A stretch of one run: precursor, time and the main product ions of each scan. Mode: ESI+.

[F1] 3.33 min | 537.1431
223.028 1.000
241.039 0.927
371.080 0.596
205.018 0.583
259.050 0.187
242.045 0.123
224.031 0.113
389.091 0.105
206.024 0.096
372.087 0.079

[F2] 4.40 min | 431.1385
207.033 1.000
281.069 0.725
225.044 0.721
189.021 0.440
131.001 0.248
299.083 0.211
226.050 0.208
282.075 0.199
104.123 0.153
167.025 0.151

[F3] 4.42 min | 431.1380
207.034 1.000
189.023 0.729
281.069 0.527
225.043 0.402
131.003 0.235
208.036 0.170
299.081 0.167
190.022 0.162
149.011 0.127
195.043 0.125

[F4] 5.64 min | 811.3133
425.137 1.000
426.141 0.296
427.140 0.154
409.167 0.067
389.229 0.053
699.215 0.052
428.144 0.051
179.021 0.051
425.879 0.050
230.871 0.048

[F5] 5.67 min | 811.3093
425.137 1.000
426.140 0.209
427.140 0.166
189.046 0.038
599.927 0.037
316.334 0.036
409.157 0.035
201.131 0.035
579.078 0.034
297.188 0.034

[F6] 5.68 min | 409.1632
409.163 1.000
86.095 0.095
227.150 0.082
95.087 0.065
229.084 0.061
261.169 0.061
141.012 0.055
289.104 0.055
220.090 0.054
183.024 0.053

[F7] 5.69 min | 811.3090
425.136 1.000
426.132 0.480
184.072 0.199
427.135 0.151
175.035 0.122
308.988 0.108
362.215 0.105
575.033 0.103
61.085 0.101
70.911 0.098

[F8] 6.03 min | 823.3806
437.193 1.000
438.192 0.371
184.072 0.189
290.963 0.132
173.089 0.119
370.839 0.117
223.150 0.113
657.123 0.113
696.961 0.110
401.055 0.108

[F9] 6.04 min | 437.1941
437.191 1.000
303.119 0.110
299.127 0.067
104.060 0.065
392.148 0.060
358.397 0.058
333.162 0.054
390.799 0.052
219.118 0.052
230.174 0.052

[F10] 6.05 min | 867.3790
453.169 1.000
454.174 0.275
437.198 0.171
455.166 0.149
438.210 0.123
449.275 0.077
453.316 0.075
136.949 0.074
436.914 0.073
503.802 0.072

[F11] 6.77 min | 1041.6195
518.321 1.000
519.321 0.295
104.106 0.178
459.244 0.105
524.307 0.092
518.424 0.062
522.358 0.057
945.176 0.057
478.331 0.056
231.878 0.052

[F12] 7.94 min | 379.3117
379.311 1.000
182.083 0.316
87.047 0.086
125.059 0.078
228.972 0.076
195.926 0.063
156.880 0.062
183.092 0.059
242.216 0.059
262.040 0.057

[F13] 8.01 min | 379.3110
379.312 1.000
182.084 0.318
195.091 0.121
251.164 0.114
254.137 0.080
146.078 0.067
219.039 0.067
243.207 0.063
251.999 0.062
129.048 0.060

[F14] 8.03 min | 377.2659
235.040 1.000
197.072 0.922
182.084 0.883
183.089 0.779
184.064 0.779
264.275 0.766
298.148 0.740
360.333 0.662
209.104 0.624
210.968 0.624

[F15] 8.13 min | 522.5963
522.595 1.000
184.069 0.243
441.355 0.137
320.719 0.130
191.060 0.124
177.005 0.121
101.073 0.119
104.109 0.119
185.079 0.117
272.236 0.117

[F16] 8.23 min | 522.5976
522.599 1.000
375.251 0.160
260.181 0.156
234.002 0.138
490.331 0.136
433.051 0.129
293.243 0.122
463.980 0.116
371.310 0.111
248.074 0.109

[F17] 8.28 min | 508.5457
508.546 1.000
451.334 0.129
194.999 0.120
91.052 0.102
222.145 0.102
105.032 0.094
453.346 0.091
176.065 0.088
397.327 0.086
256.262 0.083

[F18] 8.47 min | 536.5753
536.577 1.000
184.072 0.157
284.293 0.133
104.111 0.125
140.072 0.113
176.065 0.112
534.577 0.110
109.100 0.100
311.937 0.100
120.086 0.099

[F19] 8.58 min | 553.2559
553.255 1.000
411.364 0.165
409.372 0.144
141.128 0.136
260.162 0.134
312.120 0.132
184.076 0.130
103.049 0.128
413.394 0.126
419.177 0.126

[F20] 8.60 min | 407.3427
407.342 1.000
184.073 0.153
182.085 0.125
264.268 0.077
195.097 0.046
125.002 0.043
265.275 0.029
143.100 0.029
143.076 0.027
286.336 0.026

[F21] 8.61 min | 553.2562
553.255 1.000
120.092 0.227
258.101 0.151
109.100 0.146
536.320 0.135
199.052 0.131
333.238 0.131
417.263 0.131
413.831 0.128
422.832 0.128

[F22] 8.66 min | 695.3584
659.288 1.000
581.244 0.979
637.304 0.551
638.316 0.287
525.183 0.271
393.091 0.247
552.527 0.226
582.246 0.188
553.533 0.165
282.278 0.132

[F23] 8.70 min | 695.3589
659.285 1.000
637.304 0.786
552.532 0.764
551.506 0.739
553.530 0.554
581.244 0.439
184.073 0.333
313.279 0.203
549.479 0.200
575.506 0.200

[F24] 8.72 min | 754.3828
184.074 1.000
118.087 0.142
565.512 0.113
583.243 0.105
125.002 0.104
204.087 0.097
637.302 0.086
581.962 0.077
720.906 0.076
120.053 0.073

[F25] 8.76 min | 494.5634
494.565 1.000
159.988 0.131
76.077 0.129
394.336 0.127
242.244 0.124
133.087 0.120
417.409 0.110
432.765 0.110
238.899 0.108
307.108 0.104

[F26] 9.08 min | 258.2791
175.063 1.000
147.068 0.468
146.061 0.281
186.056 0.270
188.068 0.235
104.055 0.205
87.973 0.191
176.077 0.174
204.099 0.167
177.142 0.165

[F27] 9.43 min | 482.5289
482.531 1.000
480.548 0.817
254.282 0.304
282.309 0.243
255.293 0.172
226.255 0.166
230.251 0.152
184.073 0.148
308.318 0.144
177.111 0.138

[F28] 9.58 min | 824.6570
423.323 1.000
184.074 0.466
441.331 0.189
424.329 0.150
766.572 0.097
762.485 0.090
763.492 0.090
425.337 0.078
640.495 0.067
822.573 0.057

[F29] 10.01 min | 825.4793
305.981 1.000
184.074 0.588
825.488 0.234
306.978 0.184
630.624 0.166
307.978 0.160
507.034 0.148
823.660 0.141
145.994 0.139
264.079 0.137

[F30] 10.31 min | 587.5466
587.545 1.000
184.072 0.164
441.304 0.164
443.328 0.134
120.967 0.130
379.307 0.120
429.784 0.116
147.052 0.114
556.592 0.110
311.249 0.106

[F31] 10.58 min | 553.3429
497.278 1.000
550.628 0.404
498.284 0.344
551.630 0.173
415.319 0.148
441.218 0.106
499.286 0.087
285.305 0.085
442.217 0.083
534.557 0.082

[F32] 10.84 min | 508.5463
508.550 1.000
284.295 0.145
256.259 0.111
254.282 0.104
257.265 0.094
506.434 0.086
132.078 0.072
117.064 0.071
310.342 0.063
379.041 0.062

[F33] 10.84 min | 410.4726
410.472 1.000
184.076 0.077
107.017 0.076
121.064 0.071
408.418 0.063
342.184 0.061
408.332 0.061
158.190 0.057
307.143 0.057
408.366 0.056

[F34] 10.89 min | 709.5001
641.512 1.000
642.518 0.676
120.967 0.347
707.458 0.247
707.490 0.215
260.162 0.183
549.484 0.176
416.227 0.164
219.207 0.153
164.011 0.151

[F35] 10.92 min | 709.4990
641.508 1.000
184.073 0.386
260.166 0.317
642.514 0.240
571.469 0.214
284.271 0.157
643.522 0.157
221.230 0.125
115.045 0.123
186.081 0.123

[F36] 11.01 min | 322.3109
322.310 1.000
110.063 0.436
97.052 0.230
181.875 0.155
240.135 0.147
124.074 0.136
162.066 0.130
108.079 0.125
213.113 0.125
250.217 0.125

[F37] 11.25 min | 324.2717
324.271 1.000
210.120 0.098
112.023 0.095
155.088 0.091
219.875 0.086
100.014 0.085
253.181 0.082
191.990 0.078
88.020 0.072
238.106 0.072

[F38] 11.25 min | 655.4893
655.490 1.000
308.331 0.154
339.292 0.136
164.008 0.134
561.306 0.130
284.268 0.127
522.552 0.125
90.974 0.123
589.475 0.123
337.272 0.119

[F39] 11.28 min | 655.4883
655.486 1.000
317.205 0.106
333.989 0.105
159.119 0.097
220.202 0.092
342.286 0.092
417.387 0.091
517.397 0.089
463.071 0.086
267.152 0.085

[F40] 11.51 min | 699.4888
184.072 1.000
699.489 0.737
638.511 0.315
669.473 0.265
670.481 0.210
287.199 0.196
427.256 0.189
633.505 0.178
191.184 0.158
177.140 0.155

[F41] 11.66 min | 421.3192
421.324 1.000
169.080 0.342
153.195 0.167
123.093 0.145
321.158 0.143
241.119 0.140
150.099 0.132
206.081 0.132
239.099 0.127
181.078 0.123

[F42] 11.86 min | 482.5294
482.529 1.000
480.547 0.429
480.512 0.426
286.315 0.354
256.265 0.266
254.282 0.238
464.512 0.213
226.252 0.202
258.280 0.179
255.279 0.130

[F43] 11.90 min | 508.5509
250.253 1.000
84.098 0.814
111.055 0.814
257.275 0.791
85.115 0.756
267.198 0.756
283.257 0.732
470.382 0.732
429.303 0.721
240.265 0.697

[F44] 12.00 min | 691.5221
691.518 1.000
551.497 0.235
549.486 0.210
435.280 0.205
673.505 0.200
351.349 0.175
126.135 0.159
222.142 0.159
280.270 0.150
233.024 0.147

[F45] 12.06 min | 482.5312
482.531 1.000
480.549 0.789
254.285 0.251
464.521 0.189
258.278 0.129
282.316 0.128
226.250 0.110
256.264 0.105
228.230 0.102
230.247 0.093

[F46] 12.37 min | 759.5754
184.074 1.000
759.575 0.224
185.077 0.156
233.045 0.141
675.401 0.135
153.087 0.131
707.905 0.131
757.555 0.131
560.559 0.121
226.948 0.119

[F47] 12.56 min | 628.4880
560.500 1.000
561.505 0.443
270.235 0.116
424.827 0.113
502.683 0.112
181.154 0.110
592.505 0.107
220.955 0.100
467.377 0.095
124.085 0.093

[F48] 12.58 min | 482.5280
482.527 1.000
480.549 0.853
254.283 0.235
464.517 0.168
258.276 0.126
282.310 0.103
255.284 0.096
226.251 0.091
242.283 0.077
301.192 0.076

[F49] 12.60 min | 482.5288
482.528 1.000
480.548 0.542
254.282 0.205
464.518 0.154
465.519 0.116
226.254 0.111
256.299 0.079
230.250 0.069
258.274 0.061
282.314 0.057

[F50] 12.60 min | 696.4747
560.501 1.000
561.501 0.747
562.505 0.230
694.600 0.155
693.469 0.149
639.500 0.128
311.308 0.111
286.033 0.106
561.579 0.103
482.521 0.100

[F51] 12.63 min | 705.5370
184.073 1.000
705.540 0.535
640.498 0.222
639.505 0.214
703.570 0.173
296.307 0.160
551.521 0.150
587.459 0.138
233.027 0.134
239.243 0.128

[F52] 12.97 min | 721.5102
685.438 1.000
577.524 0.160
607.398 0.122
721.515 0.105
551.330 0.094
686.437 0.086
703.460 0.072
495.266 0.069
578.528 0.063
608.409 0.054

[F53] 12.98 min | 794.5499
607.391 1.000
551.328 0.747
130.099 0.744
663.455 0.634
608.394 0.498
552.325 0.426
664.460 0.380
495.271 0.342
132.103 0.337
131.119 0.318

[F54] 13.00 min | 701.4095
184.074 1.000
701.409 0.202
226.955 0.155
185.077 0.122
184.112 0.115
233.025 0.108
283.260 0.108
359.147 0.108
240.984 0.106
186.082 0.105

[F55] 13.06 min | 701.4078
184.074 1.000
185.078 0.309
701.408 0.263
184.099 0.159
265.286 0.157
158.966 0.151
699.664 0.145
95.089 0.137
158.844 0.126
284.266 0.126

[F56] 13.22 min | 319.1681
319.166 1.000
213.114 0.413
237.113 0.228
278.140 0.176
238.108 0.136
216.122 0.114
236.102 0.104
131.070 0.097
279.149 0.094
152.114 0.092

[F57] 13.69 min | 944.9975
944.987 1.000
130.904 0.848
169.129 0.591
841.578 0.470
770.376 0.462
785.740 0.462
679.804 0.432
873.482 0.417
722.375 0.402
548.142 0.379

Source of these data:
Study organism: Homo sapiens
Acquired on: maXis
Preparation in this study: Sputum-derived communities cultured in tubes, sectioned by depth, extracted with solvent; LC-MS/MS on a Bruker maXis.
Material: sputum culture section
Treatment: untreated
Project: 3D WinCF Tubes
Keywords: cystic fibrosis
